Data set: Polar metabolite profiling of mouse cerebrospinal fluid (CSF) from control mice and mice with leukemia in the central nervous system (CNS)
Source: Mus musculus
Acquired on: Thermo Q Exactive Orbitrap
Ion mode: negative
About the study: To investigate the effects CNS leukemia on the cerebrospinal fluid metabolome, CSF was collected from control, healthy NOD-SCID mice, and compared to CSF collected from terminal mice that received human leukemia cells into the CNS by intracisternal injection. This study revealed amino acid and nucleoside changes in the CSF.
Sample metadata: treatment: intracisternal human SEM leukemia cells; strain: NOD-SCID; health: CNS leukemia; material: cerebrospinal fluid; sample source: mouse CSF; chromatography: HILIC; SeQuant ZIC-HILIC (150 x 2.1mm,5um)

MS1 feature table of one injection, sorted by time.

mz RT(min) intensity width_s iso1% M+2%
273.478 1.95 7.3e5 7 - -
477.081 1.95 6.9e5 6 - -
583.932 1.97 1.0e6 12 30 79
171.139 1.97 4.4e6 13 15 -
551.956 1.97 1.4e6 13 25 -
296.037 1.97 1.4e6 7 - -
379.028 1.97 1.1e6 4 - -
226.030 1.97 1.1e6 7 - -
253.145 1.97 1.0e6 6 - -
269.140 1.97 9.9e5 10 - -
457.977 1.97 7.6e5 8 - -
249.150 1.97 6.2e5 7 - -
515.992 1.97 5.2e5 11 - -
378.810 1.97 4.7e5 6 - -
353.986 1.97 4.2e5 5 - -
639.902 1.99 1.6e6 14 33 14
272.096 1.99 1.3e6 8 - -
454.987 1.99 1.3e6 10 33 -
575.996 1.99 8.9e5 3 - -
230.997 2.00 3.6e6 9 11 -
302.061 2.00 3.1e6 12 18 -
165.041 2.00 2.7e6 11 - -
376.974 2.00 1.5e6 12 - -
770.060 2.00 1.3e6 8 - -
332.984 2.00 1.2e6 10 - -
209.095 2.00 1.0e6 6 - -
138.002 2.00 9.5e5 10 - -
181.054 2.00 9.3e5 13 - -
175.088 2.00 8.5e5 10 - -
605.059 2.00 7.7e5 10 - -
354.962 2.02 3.8e6 11 12 -
250.064 2.02 8.5e5 14 - -
778.971 2.03 6.4e5 10 - -
575.950 2.05 1.7e6 11 25 14
356.960 2.05 1.6e6 10 14 -
591.043 2.05 6.4e5 6 29 -
591.945 2.05 1.8e6 10 20 11
212.012 2.05 1.2e6 8 - -
443.172 2.05 1.2e6 10 21 -
279.045 2.05 5.8e5 6 - -
472.979 2.05 5.1e5 11 - -
344.027 2.05 4.9e5 10 - -
233.076 2.07 4.6e5 13 - -
167.038 2.08 1.1e6 14 - -
682.016 2.10 2.9e6 6 30 15
389.128 2.10 7.1e5 6 24 -
185.987 2.11 3.1e6 10 - -
208.044 2.11 2.4e6 8 - -
517.023 2.11 1.4e6 4 23 -
242.176 2.12 3.0e6 6 16 -
272.063 2.12 6.2e5 8 - -
255.045 2.12 4.6e5 8 - -
138.020 2.13 5.1e6 18 6 -
197.996 2.13 2.3e6 8 11 42
185.028 2.13 2.1e6 10 - -
129.019 2.13 2.0e6 45 - -
275.136 2.13 1.3e6 6 - -
96.970 2.13 1.2e6 116 - -
209.009 2.13 9.1e5 11 - -
137.978 2.13 7.0e5 10 - -
216.014 2.13 6.6e5 8 - -
154.981 2.13 6.5e5 10 - -
244.029 2.13 6.5e5 13 - -
139.994 2.13 5.6e5 8 - -
289.932 2.13 5.2e5 8 - -
224.039 2.13 5.2e5 5 - -
269.031 2.13 5.0e5 6 - -
185.118 2.13 4.6e5 11 - -
517.990 2.15 1.9e6 14 31 44
393.982 2.15 6.5e5 10 20 -
312.055 2.15 6.4e5 6 - -
299.041 2.16 3.2e6 12 21 -
304.113 2.16 3.1e6 6 18 7
481.998 2.16 1.4e6 3 18 -
697.216 2.16 1.0e6 6 36 -
285.126 2.16 9.6e5 5 18 -
246.039 2.16 9.1e5 6 - -
171.103 2.16 9.1e5 10 - -
561.971 2.16 7.3e5 12 31 17
435.034 2.16 6.8e5 6 21 -
180.030 2.16 6.3e5 11 - -
449.049 2.16 6.0e5 13 - -
513.994 2.16 5.3e5 5 - -
315.143 2.16 4.8e5 5 - -
228.161 2.16 4.8e5 5 - -
277.581 2.16 4.8e5 5 - -
195.030 2.16 4.5e5 8 - -
521.995 2.16 4.4e5 8 12 -
646.988 2.18 3.0e6 6 27 15
300.182 2.18 5.3e5 4 - -
428.112 2.18 5.0e5 4 11 29
172.098 2.19 2.6e6 5 - -
394.119 2.19 2.6e6 5 14 31
197.009 2.19 1.7e6 14 - -
237.125 2.19 1.1e6 6 - -
577.028 2.19 9.1e5 5 24 14
421.018 2.19 6.1e5 8 25 -
123.902 2.19 5.8e5 41 - -
207.041 2.19 4.7e5 14 - -
115.077 2.21 3.1e6 22 5 -
135.061 2.21 1.3e6 26 - -
170.979 2.21 6.5e5 14 - -
105.961 2.24 4.6e5 10 - -
476.115 2.26 2.5e6 26 - -
135.098 2.26 4.4e5 11 - -
151.051 2.29 4.7e6 30 8 -
136.054 2.29 1.6e6 11 - -
208.025 2.29 1.0e6 16 - -
134.049 2.29 5.3e5 10 - -
336.978 2.29 5.1e5 29 - -
334.051 2.29 4.5e5 27 - -
391.082 2.31 6.3e5 13 - -
207.012 2.32 8.3e5 18 - -
491.106 2.32 5.9e5 26 - -
135.014 2.32 5.6e5 14 - -
497.093 2.35 1.5e6 28 - -
135.051 2.35 1.3e6 10 - -
477.117 2.35 5.8e5 24 - -
757.138 2.35 4.8e5 26 - -
155.986 2.40 4.4e6 19 7 33
199.976 2.40 1.6e6 16 - -
120.067 2.40 1.4e6 8 - -
236.049 2.40 8.9e5 13 - -
121.077 2.40 6.5e5 18 - -
285.026 2.40 4.7e5 19 - -
222.027 2.40 4.6e5 11 - -
238.055 2.43 3.3e6 29 13 -
117.019 2.43 1.8e6 56 - -
135.051 2.43 1.5e6 8 - -
259.034 2.43 1.2e6 31 - -
126.996 2.43 9.6e5 14 - -
152.036 2.43 6.4e5 34 - -
178.984 2.43 6.1e5 11 - -
238.064 2.43 5.9e5 14 - -
150.043 2.43 5.5e5 30 - -
125.988 2.43 5.0e5 18 - -
229.023 2.43 5.0e5 29 - -
153.031 2.43 4.8e5 72 - -
201.973 2.43 4.6e5 19 - -
168.013 2.43 4.5e5 32 - -
166.070 2.45 2.4e6 30 - -
298.943 2.45 1.3e6 5 - -
148.060 2.45 7.2e5 13 - -
117.046 2.45 5.9e5 32 - -
257.030 2.45 4.6e5 13 - -
213.964 2.45 4.4e5 11 - -
193.025 2.48 1.5e6 16 - -
174.077 2.48 6.8e5 112 - -
112.986 2.48 5.9e5 10 - -
93.046 2.48 5.6e5 10 - -
94.030 2.48 4.4e5 35 - -
197.013 2.48 4.2e5 14 - -
463.048 2.48 4.2e5 12 - -
136.054 2.51 1.9e6 16 - -
137.036 2.51 1.3e6 61 - -
253.047 2.51 1.2e6 26 - -
140.035 2.51 7.6e5 32 - -
199.007 2.51 7.5e5 14 - -
172.052 2.51 5.7e5 19 - -
137.061 2.51 5.6e5 32 - -
135.015 2.51 5.2e5 16 - -
395.047 2.51 4.4e5 19 7 -
370.051 2.52 5.6e5 21 22 -
122.025 2.53 1.3e6 74 - -
393.050 2.53 1.2e6 25 - -
119.062 2.53 1.0e6 14 - -
178.984 2.53 9.7e5 8 - -
163.051 2.53 9.4e5 48 - -
134.049 2.53 8.1e5 13 - -
106.017 2.53 8.0e5 29 - -
112.040 2.53 7.2e5 34 - -
287.041 2.53 5.0e5 10 - -
369.047 2.56 3.8e6 21 - -
133.041 2.56 2.8e6 32 - -
317.052 2.56 1.9e6 19 18 -
167.046 2.56 1.9e6 32 11 -
151.040 2.56 1.8e6 11 - -
122.044 2.56 1.3e6 30 - -
105.046 2.56 1.2e6 27 - -
150.039 2.56 1.1e6 29 - -
123.010 2.56 7.4e5 11 - -
139.051 2.56 7.3e5 35 - -
483.023 2.56 7.1e5 22 27 -
137.063 2.56 7.0e5 32 - -
135.064 2.56 6.8e5 5 - -
108.046 2.56 6.5e5 38 - -
95.025 2.56 5.0e5 27 - -
118.030 2.56 5.0e5 65 - -
129.019 2.58 3.1e6 13 - -
137.024 2.58 5.0e5 16 - -
135.052 2.61 1.0e6 8 - -
172.025 2.61 6.2e5 14 - -
148.988 2.61 4.7e5 16 - -
515.982 2.63 1.7e6 37 - -
91.022 2.64 2.7e6 14 - -
171.012 2.64 1.5e6 14 - -
178.984 2.64 1.0e6 19 - -
329.052 2.64 8.6e5 19 - -
545.974 2.64 4.5e5 22 - -
83.014 2.66 4.3e6 5 - -
381.982 2.66 1.4e6 12 - -
85.030 2.66 9.3e5 53 - -
516.985 2.66 4.3e5 21 - -
120.067 2.69 1.6e6 61 - -
225.041 2.69 1.4e6 11 11 -
279.015 2.69 7.2e5 14 - -
148.988 2.69 6.1e5 8 - -
353.052 2.72 2.1e6 18 - -
115.040 2.72 1.6e6 8 - -
181.062 2.72 6.4e5 32 - -
179.000 2.74 1.0e6 14 - -
477.008 2.74 8.6e5 26 - -
355.031 2.74 7.4e5 18 17 -
135.062 2.74 5.7e5 8 - -
161.989 2.77 4.1e6 80 - -
89.024 2.77 2.0e6 18 - -
131.071 2.77 1.8e6 30 - -
147.057 2.77 1.5e6 18 - -
646.988 2.77 1.4e6 32 31 -
179.992 2.77 1.1e6 73 - -
139.007 2.77 7.4e5 19 - -
192.067 2.77 6.2e5 27 - -
149.000 2.80 6.7e5 14 - -
240.052 2.80 5.6e5 30 - -
228.051 2.80 4.4e5 20 - -
133.051 2.80 4.1e5 19 - -
129.019 2.82 3.5e6 14 - -
154.998 2.82 2.0e6 11 - -
197.009 2.82 1.9e6 16 - -
261.937 2.82 1.1e6 13 - -
120.009 2.82 1.1e6 69 - -
123.010 2.82 1.0e6 6 - -
148.987 2.82 6.4e5 6 - -
284.024 2.82 6.3e5 19 - -
223.980 2.82 5.3e5 34 - -
115.040 2.85 3.2e6 8 - -
364.062 2.85 2.0e6 32 - -
178.985 2.85 1.2e6 22 - -
295.010 2.85 1.1e6 19 - -
149.994 2.85 9.3e5 61 - -
226.036 2.85 8.8e5 22 - -
413.943 2.85 7.8e5 20 22 18
219.078 2.85 6.0e5 45 - -
127.051 2.85 5.1e5 16 - -
289.057 2.85 4.6e5 32 27 -
446.939 2.85 4.5e5 50 - -
171.999 2.88 1.8e6 16 - -
171.005 2.88 5.1e5 13 - -
123.056 2.90 4.2e6 18 - -
223.036 2.90 1.5e6 18 - -
123.010 2.90 8.0e5 14 - -
121.983 2.90 7.4e5 75 - -
126.012 2.90 5.4e5 16 - -
447.004 2.90 4.2e5 44 - -
115.040 2.93 3.2e6 11 - -
136.994 2.93 2.0e6 88 - -
468.954 2.93 1.6e6 18 - -
310.003 2.93 1.6e6 13 - -
122.995 2.93 1.4e6 83 - -
166.054 2.93 1.0e6 116 - -
549.951 2.93 8.3e5 25 - -
335.041 2.93 7.0e5 17 - -
213.041 2.93 6.2e5 43 - -
124.003 2.93 6.0e5 75 - -
148.023 2.93 5.0e5 62 - -
84.009 2.93 4.9e5 93 - -
222.973 2.93 4.7e5 5 - -
186.041 2.93 4.3e5 29 - -
212.057 2.93 4.2e5 51 - -
220.019 2.96 4.6e6 72 - -
224.978 2.96 3.0e6 63 - -
188.986 2.96 1.8e6 10 - -
179.046 2.96 1.6e6 38 - -
465.073 2.96 1.2e6 14 - -
179.989 2.96 9.9e5 69 - -
136.040 2.96 9.0e5 78 - -
98.025 2.96 9.0e5 16 - -
180.996 2.96 8.7e5 69 - -
101.061 2.96 7.6e5 22 - -
133.995 2.96 7.5e5 72 - -
265.036 2.96 7.2e5 14 - -
483.036 2.96 6.0e5 25 - -
72.009 2.96 4.7e5 11 - -
349.480 2.96 4.2e5 17 - -
141.019 2.98 2.4e6 32 - -
151.005 2.98 1.5e6 81 - -
178.985 2.98 1.2e6 21 - -
143.035 2.98 9.6e5 21 - -
165.997 2.98 9.5e5 77 - -
116.035 2.98 8.6e5 14 - -
174.997 2.98 4.9e5 78 - -
101.044 2.98 4.6e5 11 - -
99.009 3.01 4.0e6 13 - -
241.083 3.01 2.5e6 15 - -
117.056 3.01 2.3e6 6 - -
122.003 3.01 2.2e6 80 - -
209.009 3.01 1.7e6 13 - -
209.003 3.01 1.3e6 8 - -
151.998 3.01 9.6e5 73 - -
138.002 3.01 6.3e5 35 - -
453.026 3.01 6.0e5 12 9 -
165.993 3.01 6.0e5 70 - -
225.052 3.01 5.2e5 16 - -
222.971 3.01 5.0e5 26 - -
195.030 3.01 5.0e5 24 - -
348.978 3.03 1.3e6 17 - -
327.036 3.03 5.2e5 21 21 -
125.036 3.04 3.8e6 16 6 -
241.036 3.04 1.9e6 16 - -
229.036 3.04 9.8e5 16 - -
232.988 3.04 4.9e5 10 - -
219.176 3.04 4.7e5 104 - -
742.956 3.06 1.4e6 22 33 27
166.051 3.06 1.1e6 18 - -
194.046 3.06 9.3e5 26 - -
370.973 3.06 8.6e5 18 - -
346.981 3.06 7.0e5 23 17 -
149.000 3.06 6.8e5 22 - -
211.025 3.06 6.4e5 19 - -
563.020 3.06 6.0e5 16 38 -
192.013 3.06 4.5e5 27 - -
339.038 3.06 4.5e5 3 - -
407.002 3.08 3.9e6 28 18 10
165.019 3.09 7.7e5 21 - -
399.058 3.09 4.8e5 19 - -
339.029 3.12 1.6e6 21 - -
239.020 3.12 5.0e5 35 - -
366.971 3.14 1.2e6 16 - -
397.948 3.14 1.6e6 21 - -
139.051 3.14 1.3e6 19 - -
371.018 3.14 4.5e5 20 - -
315.036 3.17 1.2e6 14 - -
195.041 3.17 1.1e6 24 - -
449.012 3.17 7.7e5 27 31 -
307.068 3.17 6.2e5 23 - -
442.933 3.17 5.8e5 19 - -
270.062 3.17 5.6e5 22 - -
128.035 3.20 3.4e6 110 6 -
209.057 3.20 2.2e6 30 12 -
106.996 3.20 1.6e6 19 - -
415.007 3.20 1.4e6 19 - -
533.992 3.22 3.2e6 13 - -
199.983 3.22 1.7e6 22 - -
253.047 3.22 1.5e6 26 - -
182.046 3.22 8.8e5 40 - -
535.078 3.22 5.7e5 16 34 -
151.993 3.22 5.3e5 73 - -
424.959 3.22 4.6e5 22 - -
253.036 3.22 4.5e5 19 - -
481.063 3.22 4.4e5 23 - -
251.067 3.24 5.8e5 19 - -
259.046 3.25 1.9e6 22 - -
110.025 3.25 1.1e6 40 - -
534.996 3.25 7.7e5 13 - -
123.010 3.25 7.3e5 21 - -
186.114 3.25 6.1e5 35 - -
144.030 3.25 4.9e5 53 - -
522.854 3.25 4.4e5 24 - -
198.041 3.28 2.4e6 19 - -
154.015 3.28 2.0e6 19 - -
362.993 3.28 1.4e6 5 - -
123.902 3.28 1.2e6 27 - -
131.035 3.28 6.0e5 18 - -
454.057 3.28 4.7e5 15 - -
118.059 3.30 5.6e5 24 - -
196.062 3.30 5.4e5 18 - -
213.004 3.33 1.7e6 32 - -
154.051 3.33 9.1e5 46 - -
255.051 3.33 4.6e5 24 - -
490.882 3.35 3.3e6 36 16 24
378.989 3.35 5.5e5 21 - -
392.987 3.36 3.8e6 33 - -
223.025 3.36 3.1e6 20 - -
382.974 3.36 1.6e6 23 - -
199.025 3.36 1.2e6 30 - -
179.000 3.36 1.0e6 6 - -
462.900 3.36 8.2e5 22 - -
179.056 3.36 8.0e5 10 - -
413.031 3.36 7.9e5 11 - -
287.041 3.36 7.6e5 29 - -
125.024 3.36 7.6e5 54 - -
169.014 3.36 7.4e5 29 - -
396.999 3.36 7.4e5 24 - -
149.000 3.36 6.5e5 8 - -
458.943 3.36 4.8e5 24 - -
176.039 3.36 4.6e5 27 - -
202.036 3.36 4.5e5 13 - -
189.041 3.36 4.3e5 18 - -
237.052 3.38 8.6e5 30 - -
113.036 3.38 3.1e6 14 - -
171.030 3.38 1.4e6 24 - -
153.992 3.38 1.0e6 8 - -
177.997 3.38 6.0e5 32 - -
245.067 3.38 5.9e5 17 - -
183.030 3.38 5.4e5 53 - -
76.970 3.38 5.1e5 88 - -
126.020 3.38 4.9e5 37 - -
213.982 3.38 4.4e5 11 - -
71.014 3.41 2.0e6 17 - -
225.041 3.41 1.4e6 10 - -
